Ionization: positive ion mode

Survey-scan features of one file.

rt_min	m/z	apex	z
0.70	114.991	2.1e2	-
0.70	755.788	8.9e1	-
0.71	640.832	7.4e2	1
0.71	223.981	6.2e2	-
0.71	182.957	5.7e2	-
0.71	638.832	5.4e2	-
0.71	639.833	5.4e2	-
0.71	671.783	3.9e2	-
0.71	111.012	3.8e2	-
0.71	112.009	3.5e2	-
0.71	670.786	3.4e2	-
0.71	382.905	3.3e2	-
0.71	140.963	2.7e2	-
0.71	268.939	2.2e2	-
0.71	383.907	2.1e2	-
0.71	183.961	2.0e2	-
0.71	673.778	1.7e2	-
0.71	410.898	1.5e2	-
0.71	128.023	1.4e2	-
0.71	524.869	1.4e2	-
0.71	415.854	1.4e2	-
0.71	612.844	1.4e2	-
0.71	231.920	1.3e2	-
0.71	270.936	1.1e2	-
0.71	613.830	1.1e2	-
0.71	700.739	1.1e2	-
0.71	614.826	9.8e1	-
0.71	701.742	9.3e1	-
0.71	411.903	8.9e1	-
0.71	441.849	8.4e1	-
0.72	200.968	4.4e2	-
0.72	669.784	3.8e2	-
0.72	413.858	2.7e2	-
0.72	225.981	2.4e2	1
0.72	184.959	2.2e2	-
0.72	384.904	2.2e2	-
0.72	224.984	2.2e2	-
0.72	202.968	1.7e2	-
0.72	201.971	1.6e2	-
0.72	151.037	1.5e2	-
0.72	444.807	1.1e2	-
0.72	412.896	1.1e2	-
0.72	450.874	1.1e2	-
0.72	269.941	1.0e2	-
0.72	611.842	1.0e2	-
0.72	610.844	9.7e1	-
0.72	702.737	9.2e1	-
0.72	525.868	9.1e1	-
0.72	386.899	8.9e1	-
0.73	110.002	8.1e2	-
0.73	213.910	3.2e2	-
0.73	254.934	2.6e2	-
0.73	385.899	1.3e2	-
0.73	526.862	1.3e2	-
0.73	112.973	1.1e2	-
0.74	255.935	8.1e1	-
0.77	528.719	1.6e2	-
0.78	542.691	5.7e2	-
0.78	442.771	2.3e2	-
0.79	548.648	2.7e2	-
0.79	718.548	2.4e2	-
0.79	634.601	2.4e2	-
0.79	616.630	2.2e2	-
0.79	884.455	1.4e2	-
0.79	290.833	3.1e3	1
0.79	206.876	1.8e3	-
0.79	122.926	1.2e3	-
0.79	208.881	5.7e2	-
0.79	632.600	3.7e2	-
0.79	124.926	2.3e2	-
0.79	800.502	2.0e2	-
0.79	364.772	1.8e2	-
0.79	868.486	1.4e2	-
0.79	876.445	1.3e2	-
0.80	458.741	5.7e2	-
0.80	207.887	9.3e1	-
0.81	112.899	5.8e2	-
0.82	204.867	2.5e2	-
0.83	185.030	8.0e2	-
0.83	171.016	2.0e2	-
0.84	348.759	1.4e2	-
0.84	484.674	1.2e2	-
0.84	105.116	9.1e1	-
0.85	186.016	2.4e2	-
0.85	305.121	1.1e2	-
0.85	130.048	5.2e2	-
0.85	102.059	1.5e2	-
0.86	215.014	3.3e2	-
0.86	104.075	1.7e2	-
0.86	252.969	9.6e1	-
0.87	147.077	3.2e2	-
0.87	219.021	1.9e2	-
0.89	455.086	9.6e2	-
0.90	457.083	1.4e2	-
0.90	293.049	8.2e2	-
0.92	148.060	4.4e2	-
0.92	490.143	4.2e2	-
0.92	116.072	3.6e2	-
0.92	489.159	1.8e2	-
0.93	543.091	1.3e3	1
0.93	325.096	6.7e2	-
0.93	335.048	4.9e2	-
0.93	276.110	3.7e2	-
0.93	343.109	3.5e2	-
0.93	348.052	2.8e2	1
0.93	127.041	2.7e2	-
0.93	123.058	2.2e2	-
0.93	685.185	1.4e2	-
0.93	1750.374	1.3e2	-
0.93	289.081	1.1e2	-
0.93	783.147	1.0e2	-
0.93	527.119	1.0e2	-
0.93	163.059	9.7e1	-
0.93	112.055	9.1e1	-
0.94	503.174	1.7e2	-
0.94	484.086	1.3e2	-
0.94	161.094	1.1e2	-
0.94	696.159	8.8e1	2
0.95	381.039	3.9e3	-
0.95	382.055	1.3e3	-
0.95	383.056	1.1e3	1
0.95	723.137	7.3e2	-
0.95	365.084	6.5e2	1
0.95	1065.221	2.8e2	-
0.95	707.160	1.8e2	-
0.95	725.140	1.0e2	-
0.95	738.094	1.0e2	-
0.95	279.036	9.3e1	-
0.96	460.173	1.7e2	-
0.96	643.125	1.2e2	-
0.96	1201.144	9.6e1	-
0.96	247.038	9.0e1	-
0.96	1543.195	8.3e1	-
0.97	277.022	2.8e2	-
0.97	516.969	2.1e2	-
0.97	859.047	1.7e2	1
0.98	118.088	2.2e2	-
0.98	280.936	1.3e2	-
0.99	242.981	5.7e2	-
1.24	365.088	1.2e2	-
1.25	382.065	1.1e2	-
1.33	118.090	1.5e2	-
1.33	152.057	8.7e1	-
1.34	484.083	2.3e2	1
1.34	277.024	1.8e2	-
1.34	146.095	8.1e1	-
1.34	348.053	2.5e2	-
1.44	150.059	1.3e2	-
1.51	242.982	3.2e2	1
1.51	169.011	2.4e2	1
1.51	227.011	1.8e2	-
1.51	113.031	1.1e2	1
1.53	437.948	1.6e2	-
1.54	393.960	2.0e2	-
1.54	215.013	9.7e1	-
1.55	129.021	1.8e2	-
1.55	139.004	1.5e2	-
1.81	165.052	4.4e2	-
1.82	123.045	4.2e2	-
1.82	166.060	8.3e1	-
1.83	643.119	5.1e2	1
1.83	322.573	1.7e2	1
1.83	514.090	1.2e2	-
1.83	130.053	1.1e2	-
1.83	696.024	8.0e1	-
1.84	322.068	5.2e2	1
1.84	332.123	1.7e2	-
1.84	330.042	1.0e2	-
1.87	113.037	2.3e2	-
1.87	229.149	8.2e1	-
1.89	355.054	1.0e2	-
1.89	666.019	8.8e1	-
1.90	613.109	7.3e2	-
1.90	307.064	5.8e2	1
1.90	182.077	5.2e2	1
1.90	136.076	2.0e2	1
1.90	307.569	1.9e2	-
1.90	484.086	1.8e2	1
1.90	614.123	1.8e2	-
1.90	615.113	1.1e2	1
1.90	355.059	1.1e2	-
1.92	101.027	1.1e2	-
1.97	348.052	6.0e2	1
1.97	132.102	2.9e2	1
2.00	269.098	8.9e2	-
2.00	136.060	7.4e2	1
2.05	132.101	4.6e2	-
2.06	152.056	3.5e2	-
2.07	284.090	1.9e2	-
2.13	346.099	9.3e1	-
2.18	229.149	1.3e2	-
2.57	120.079	6.2e2	-
2.57	167.090	1.4e2	-
2.57	121.088	1.0e2	-
2.66	384.095	1.5e2	1
2.70	281.140	8.6e1	-
2.72	220.111	3.8e2	-
2.75	219.128	1.7e2	-
2.87	203.137	1.2e2	-
2.88	233.146	8.5e1	-
2.92	363.146	9.5e1	1
2.94	474.143	6.6e2	1
2.94	319.126	1.7e2	-
3.05	298.083	1.3e2	-
3.08	501.089	2.4e2	-
3.12	235.137	1.2e2	-
3.16	448.164	8.4e2	1
3.22	205.093	3.6e2	-
3.22	189.069	1.3e2	-
3.24	307.156	1.4e2	1
3.28	561.200	4.1e2	1
3.31	359.209	1.0e2	-
3.37	231.165	2.1e2	-
3.37	757.156	8.0e1	-
3.53	611.115	1.3e2	1
3.57	347.114	2.0e2	-
3.63	582.110	2.1e3	1
3.63	563.098	1.7e2	-
3.63	580.099	1.5e2	-
3.63	603.087	1.5e2	-
3.64	1161.192	1.6e2	-
3.64	613.095	1.3e2	1
3.64	579.085	8.6e1	-
3.65	436.148	1.2e2	-
3.65	438.158	9.3e1	-
3.67	177.052	1.5e2	1
3.73	401.138	8.3e1	-
3.80	265.149	8.8e1	-
3.81	595.123	3.6e2	1
3.82	582.110	2.2e3	1
3.83	603.086	1.7e2	-
3.84	406.142	1.5e2	-
3.84	579.092	8.6e1	-
3.87	581.100	4.7e3	-
3.87	408.157	1.1e2	-
3.88	563.098	2.0e2	1
3.88	1161.191	1.9e2	1
3.88	580.100	1.5e2	-
3.88	613.093	1.5e2	-
3.90	1145.191	1.6e2	-
3.91	566.115	2.7e3	1
3.91	547.103	2.6e2	1
3.92	587.094	1.6e2	1
3.92	1129.208	1.2e2	-
3.94	612.684	1.1e2	-
3.95	612.118	4.4e3	1
3.95	449.078	4.4e2	1
3.95	610.104	3.3e2	-
3.95	1221.205	2.6e2	1
3.95	665.025	1.6e2	-
3.95	1274.099	1.2e2	-
3.96	633.090	2.0e2	1
3.96	664.024	1.7e2	-
3.96	609.096	1.6e2	-
3.97	1275.126	1.3e2	-
3.97	515.104	1.0e2	-
3.98	640.219	1.2e2	2
3.99	757.156	1.4e2	-
4.02	595.120	4.2e2	1
4.04	337.040	1.7e2	-
4.05	652.757	1.5e2	-
4.07	245.179	1.9e2	-
4.08	566.115	2.0e3	1
4.08	587.091	1.7e2	1
4.08	547.104	1.6e2	-
4.10	727.146	2.1e2	-
4.10	787.166	1.0e2	-
4.11	729.986	2.2e2	1
4.11	1069.013	1.2e2	-
4.12	340.052	9.5e2	-
4.12	437.962	1.2e2	1
4.12	433.988	1.0e2	-
4.14	450.080	8.9e2	1
4.14	431.072	9.7e1	-
4.14	449.069	2.7e3	-
4.14	448.069	1.3e2	-
4.18	1129.200	1.6e2	-
4.19	565.088	6.3e3	-
4.19	566.115	3.3e3	1
4.19	547.104	4.0e2	1
4.19	587.092	2.2e2	1
4.19	1151.179	1.5e2	-
4.19	1693.297	1.0e2	1
4.19	1183.110	9.8e1	-
4.22	181.047	1.3e2	-
4.25	493.103	8.0e1	-
4.28	237.185	9.5e1	-
4.30	597.128	2.1e3	1
4.30	1242.123	2.2e2	1
4.30	648.026	2.1e2	-
4.30	596.675	1.8e2	-
4.31	433.084	7.1e2	1
4.31	617.102	2.5e2	1
4.31	649.032	1.8e2	1
4.31	1211.187	1.7e2	1
4.31	597.861	1.6e2	-
4.31	1784.315	8.9e1	-
4.32	617.097	2.5e2	1
4.35	480.189	6.4e2	1
4.41	565.114	3.4e2	1
4.41	779.118	1.1e2	-
4.41	179.067	1.1e2	-
4.42	757.134	4.9e3	1
4.44	787.141	5.0e3	1
4.44	626.131	4.8e3	1
4.44	482.206	3.9e2	1
4.44	463.093	3.1e2	1
4.44	627.417	1.5e2	-
4.44	678.030	1.4e2	-
4.44	1302.141	1.1e2	1
4.44	1412.252	8.4e1	1
4.45	647.107	2.4e2	1
4.45	678.036	1.6e2	-
4.45	679.040	1.4e2	1
4.45	1271.211	8.3e1	-
4.46	579.134	9.1e1	-
4.47	481.191	1.4e2	-
4.48	480.190	5.8e2	1
4.52	771.146	9.5e1	-
4.54	653.083	2.3e2	1
4.54	801.155	9.6e1	-
4.55	683.089	1.4e3	1
4.55	715.077	9.9e1	-
4.57	279.161	1.0e2	-
4.57	158.962	8.1e1	-
4.58	433.084	7.8e2	1
4.60	757.135	2.4e2	1
4.61	787.146	1.7e2	-
4.63	347.151	2.1e2	1
4.67	503.153	9.5e2	1
4.67	311.112	2.9e2	-
4.67	341.122	2.2e2	-
4.67	669.114	1.3e2	1
4.67	358.123	9.0e1	-
4.68	339.054	3.8e2	-
4.68	323.113	1.9e2	-
4.68	543.143	1.6e2	-
4.68	538.190	1.4e2	-
4.68	520.159	1.1e2	-
4.68	757.134	5.3e2	1
4.68	593.105	1.1e2	1
4.70	787.139	1.7e2	1
4.72	147.043	3.0e2	1
4.74	463.091	7.8e2	1
4.76	449.078	3.5e2	1
4.78	339.055	1.8e2	-
4.79	479.089	1.4e2	-
4.80	321.045	1.8e2	-
4.81	158.963	9.3e1	-
4.82	577.116	9.0e1	-
4.85	823.128	1.8e2	-
4.86	801.145	1.0e4	1
4.88	741.130	8.3e3	1
4.88	763.112	9.0e1	1
4.89	331.063	8.1e2	1
4.89	493.097	7.6e2	1
4.90	772.148	6.4e3	1
4.90	1541.276	1.2e2	1
4.90	793.126	2.3e2	1
4.90	825.070	1.3e2	1
4.90	770.144	8.4e1	-
4.91	825.059	1.0e2	1
4.93	655.137	5.1e2	1
4.93	347.057	1.9e2	1
4.94	509.095	8.2e1	-
4.97	207.062	8.5e1	-
4.97	158.962	8.4e1	-
5.01	671.135	1.7e2	1
5.05	639.139	1.8e3	1
5.05	569.274	1.1e2	1
5.08	609.135	1.9e2	-
5.11	509.094	9.1e1	-
5.12	577.111	6.5e2	1
5.12	347.058	1.1e2	-
5.12	447.156	1.9e2	1
5.12	578.113	1.8e2	-
5.13	625.127	6.0e2	1
5.15	741.140	1.2e3	1
5.15	595.131	9.0e1	-
5.17	801.155	2.0e2	1
5.17	317.017	1.3e2	-
5.18	771.148	8.9e2	1
5.19	639.147	1.3e2	-
5.20	799.111	9.0e1	-
5.26	353.068	4.1e2	-
5.26	354.076	9.2e1	-
5.28	859.117	1.1e3	1
5.31	588.041	8.3e1	-
5.32	493.082	4.3e3	-
5.32	494.094	1.9e3	-
5.32	985.173	1.2e3	1
5.32	495.105	5.2e2	1
5.32	829.115	1.9e2	-
5.32	492.090	1.2e2	-
5.32	331.065	1.2e2	-
5.32	1039.078	8.5e1	-
5.33	492.097	1.4e2	-
5.35	463.094	4.3e2	1
5.36	845.140	8.7e1	1
5.49	659.146	1.3e2	-
